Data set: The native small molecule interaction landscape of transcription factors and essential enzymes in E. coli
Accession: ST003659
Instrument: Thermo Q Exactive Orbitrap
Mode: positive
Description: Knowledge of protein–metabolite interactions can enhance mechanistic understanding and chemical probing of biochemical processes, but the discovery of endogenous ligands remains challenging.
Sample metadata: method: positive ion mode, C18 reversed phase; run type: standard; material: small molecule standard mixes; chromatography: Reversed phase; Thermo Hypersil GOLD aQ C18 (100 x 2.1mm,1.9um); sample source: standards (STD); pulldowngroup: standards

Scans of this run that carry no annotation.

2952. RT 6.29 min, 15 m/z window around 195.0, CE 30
74.0971 100
69.0706 94
89.0602 89
57.0706 73
194.1170 71
121.1011 62
81.0704 60
95.0859 57
135.0440 54
191.1429 54
139.1115 52
107.0859 49
109.1014 47
167.0701 47

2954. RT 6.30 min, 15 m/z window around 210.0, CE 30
202.9633 100
149.0231 76
141.0002 62
57.0706 49
95.0857 46
158.0267 40
95.0496 38
201.0240 36
81.0704 32
69.0705 32
186.9685 31
209.1533 31
109.1013 30
171.0138 28

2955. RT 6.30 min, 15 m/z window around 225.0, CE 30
225.0425 100
223.0758 85
224.1277 62
93.0703 36
95.0859 30
95.0495 29
90.9771 26
165.0546 26
141.0001 25
81.0704 25
219.0467 24
57.0706 22
69.0705 19
83.0860 19

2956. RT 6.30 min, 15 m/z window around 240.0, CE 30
57.0706 100
237.0789 83
226.8934 73
95.0859 56
81.0704 53
71.0862 44
58.0659 37
235.1689 33
69.0705 29
67.0549 28
109.1013 28
83.0860 25
123.1168 24
85.1017 24

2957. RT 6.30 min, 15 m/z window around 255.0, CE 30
161.0959 100
57.0706 92
81.0704 56
95.0858 51
249.1844 51
109.1015 47
69.0705 47
218.8683 40
71.0861 40
209.1171 39
51.9407 39
67.0549 34
83.0861 34
55.0550 31

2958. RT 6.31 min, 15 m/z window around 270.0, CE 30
57.0706 100
218.8681 98
69.0705 70
95.0858 69
71.0861 59
81.0704 57
109.1013 50
83.0861 44
88.0761 42
51.9407 40
55.0549 35
97.1015 34
219.8731 32
67.0549 32

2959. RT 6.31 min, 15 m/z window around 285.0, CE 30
282.2781 100
57.0706 74
69.0705 71
95.0859 70
284.2942 68
83.0860 63
81.0704 59
239.0699 58
97.1014 53
218.8681 48
55.0550 44
71.0862 40
109.1014 40
283.2585 36

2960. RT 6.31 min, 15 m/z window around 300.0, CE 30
299.0613 100
218.8684 39
93.0371 38
95.0859 38
57.0706 37
300.0616 30
81.0704 29
69.0705 29
109.1014 26
97.1017 22
83.0860 19
67.0549 17
91.0584 17
55.0550 17

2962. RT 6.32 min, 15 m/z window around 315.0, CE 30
313.2733 100
93.0370 52
57.0706 48
91.0579 34
71.0862 33
86.0969 32
77.0423 32
314.2766 20
95.0859 19
85.1017 18
75.0267 18
109.1014 15
69.0705 14
81.0704 14

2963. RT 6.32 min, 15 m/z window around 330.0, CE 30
93.0370 100
325.2918 50
75.0267 49
326.2944 15
95.0607 14
121.0399 7
94.0357 4
327.2954 4
95.0338 3
57.0707 3

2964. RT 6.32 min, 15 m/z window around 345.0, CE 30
329.3230 100
93.0370 97
91.0578 61
77.0423 59
75.0266 48
330.3256 27
61.0111 24
59.0319 24
73.0474 23
105.0733 20
115.0326 18
343.3390 12
97.1015 11
79.0215 11

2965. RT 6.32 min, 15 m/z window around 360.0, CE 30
93.0370 100
353.2652 73
75.0267 30
107.0525 25
323.2761 22
354.2689 20
95.0858 17
57.0707 13
81.0704 12
69.0705 10
345.3195 9
109.1013 9
83.0859 8
90.9768 8
